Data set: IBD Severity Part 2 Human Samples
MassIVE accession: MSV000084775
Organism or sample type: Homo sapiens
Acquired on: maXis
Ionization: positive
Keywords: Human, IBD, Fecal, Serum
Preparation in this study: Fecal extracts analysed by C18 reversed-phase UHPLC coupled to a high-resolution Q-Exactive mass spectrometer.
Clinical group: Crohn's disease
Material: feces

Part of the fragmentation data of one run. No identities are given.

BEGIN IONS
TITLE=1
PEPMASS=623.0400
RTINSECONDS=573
393.970 13
413.977 9
415.972 10
455.988 14
475.995 13
477.990 29
540.007 79
541.011 10
558.017 23
623.032 100
END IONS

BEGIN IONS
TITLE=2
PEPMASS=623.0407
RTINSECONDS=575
331.954 7
393.970 12
413.984 8
415.972 12
455.989 17
475.994 20
477.989 28
540.007 100
541.008 10
558.015 32
END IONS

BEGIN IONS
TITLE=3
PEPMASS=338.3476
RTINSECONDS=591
69.071 80
81.072 48
83.087 100
95.086 41
97.066 43
97.102 77
100.078 79
107.086 42
121.102 49
135.118 41
END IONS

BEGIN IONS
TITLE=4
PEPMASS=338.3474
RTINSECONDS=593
69.071 79
81.071 51
83.087 100
93.071 50
95.087 67
97.066 53
97.102 61
100.077 48
121.102 53
135.117 43
END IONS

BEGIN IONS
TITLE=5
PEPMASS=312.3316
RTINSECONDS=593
74.061 16
88.076 100
93.071 17
95.085 24
97.102 20
102.092 46
116.107 16
125.099 17
130.124 19
135.122 31
END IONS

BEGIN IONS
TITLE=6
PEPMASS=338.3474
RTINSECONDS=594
69.071 100
81.071 52
83.087 98
93.071 52
95.086 65
97.066 48
97.102 81
107.086 56
121.102 53
135.118 51
END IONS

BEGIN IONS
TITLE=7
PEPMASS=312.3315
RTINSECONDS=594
88.076 16
97.066 3
98.110 3
102.091 7
107.086 5
116.106 3
126.967 4
160.019 4
186.184 3
312.328 100
END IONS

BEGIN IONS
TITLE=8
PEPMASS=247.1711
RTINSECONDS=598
83.063 13
107.059 7
124.088 100
125.091 11
148.088 16
212.885 6
END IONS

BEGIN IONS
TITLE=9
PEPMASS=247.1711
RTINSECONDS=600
76.934 6
83.062 9
107.061 12
124.088 100
125.091 8
148.089 15
165.116 5
END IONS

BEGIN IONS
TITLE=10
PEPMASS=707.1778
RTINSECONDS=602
179.070 4
285.002 4
356.071 5
357.077 6
705.508 4
707.170 100
END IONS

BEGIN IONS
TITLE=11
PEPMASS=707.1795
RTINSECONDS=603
123.041 3
149.051 2
184.891 3
225.051 3
355.064 5
356.071 4
357.068 4
359.026 3
360.034 3
707.171 100
END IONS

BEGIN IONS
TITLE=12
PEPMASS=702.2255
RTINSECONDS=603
223.066 34
297.081 39
355.073 100
356.072 36
357.074 31
359.032 29
360.031 22
371.104 33
372.101 25
429.088 35
END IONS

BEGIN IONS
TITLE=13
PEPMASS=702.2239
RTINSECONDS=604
223.067 44
285.013 21
299.063 45
355.069 100
356.073 29
359.028 42
371.101 29
373.097 20
429.088 30
430.093 20
END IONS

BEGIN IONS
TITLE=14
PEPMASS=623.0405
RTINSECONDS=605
393.970 18
413.978 10
415.972 10
455.990 12
475.995 15
477.990 28
540.006 79
541.009 12
558.018 24
623.032 100
END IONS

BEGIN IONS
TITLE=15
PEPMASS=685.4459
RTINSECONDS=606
109.103 6
137.063 6
225.046 6
281.052 7
355.070 12
359.031 8
429.089 7
430.094 5
683.364 7
685.439 100
END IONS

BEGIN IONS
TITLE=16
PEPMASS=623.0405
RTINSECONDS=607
393.971 13
413.978 10
415.973 11
455.988 15
475.994 16
477.991 30
540.005 88
541.010 9
558.016 30
623.032 100
END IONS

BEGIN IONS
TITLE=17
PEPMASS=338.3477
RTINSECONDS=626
69.071 91
79.055 42
81.070 48
83.087 100
95.086 59
97.066 49
97.103 80
100.075 49
109.102 44
135.119 49
END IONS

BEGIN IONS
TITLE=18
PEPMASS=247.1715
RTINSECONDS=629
66.035 5
83.065 7
107.061 10
124.088 100
125.093 4
148.088 12
230.894 4
END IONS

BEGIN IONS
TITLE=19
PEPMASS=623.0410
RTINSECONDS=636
331.956 9
393.968 17
413.979 10
415.971 12
455.990 18
475.994 20
477.988 26
540.007 100
541.012 9
558.015 30
END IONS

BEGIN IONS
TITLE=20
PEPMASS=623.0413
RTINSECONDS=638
351.962 10
393.970 16
413.976 11
415.976 14
455.987 20
475.997 21
477.990 49
540.007 100
541.011 17
558.017 39
END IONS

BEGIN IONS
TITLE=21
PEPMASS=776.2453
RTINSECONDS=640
223.066 33
297.081 25
299.063 43
355.071 100
356.071 55
357.067 33
359.024 45
371.103 73
429.087 59
445.113 24
END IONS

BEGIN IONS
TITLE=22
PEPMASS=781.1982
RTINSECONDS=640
299.061 8
300.063 5
301.063 4
355.071 12
356.072 11
357.072 7
361.028 6
373.109 4
431.091 4
781.190 100
END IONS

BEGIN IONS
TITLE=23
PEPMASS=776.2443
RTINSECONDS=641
223.066 33
299.063 29
355.070 100
356.069 38
357.068 25
359.030 21
371.102 45
372.108 35
373.099 18
429.092 35
END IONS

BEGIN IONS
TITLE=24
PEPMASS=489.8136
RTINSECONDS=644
80.949 45
90.978 33
318.793 33
334.809 36
336.802 50
363.792 43
379.805 33
381.801 100
426.799 97
487.365 33
END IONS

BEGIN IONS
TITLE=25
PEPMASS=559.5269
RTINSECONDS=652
90.979 6
184.889 4
237.112 7
330.849 5
431.121 4
557.492 4
559.519 100
END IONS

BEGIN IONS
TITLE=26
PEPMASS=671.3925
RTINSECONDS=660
64.978 9
80.949 8
191.032 7
200.951 8
216.924 12
260.841 6
303.126 5
669.337 7
671.384 100
END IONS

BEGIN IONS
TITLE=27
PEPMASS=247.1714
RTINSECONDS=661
66.033 6
83.061 15
107.061 12
124.088 100
125.088 9
148.087 11
165.115 5
END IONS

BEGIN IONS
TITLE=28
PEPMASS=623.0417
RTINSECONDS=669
331.956 11
393.974 21
413.979 18
415.974 22
455.988 31
475.994 22
477.992 38
540.006 100
541.007 14
558.018 33
END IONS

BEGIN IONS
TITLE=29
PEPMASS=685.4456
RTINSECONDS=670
80.949 42
158.962 40
216.922 100
226.948 67
247.963 34
343.229 46
352.811 35
352.895 48
516.970 38
683.449 51
END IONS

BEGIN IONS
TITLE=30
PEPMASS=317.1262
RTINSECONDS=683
80.949 100
82.945 13
90.977 21
97.064 6
132.988 8
133.930 18
135.927 7
153.938 10
184.891 6
213.115 8
END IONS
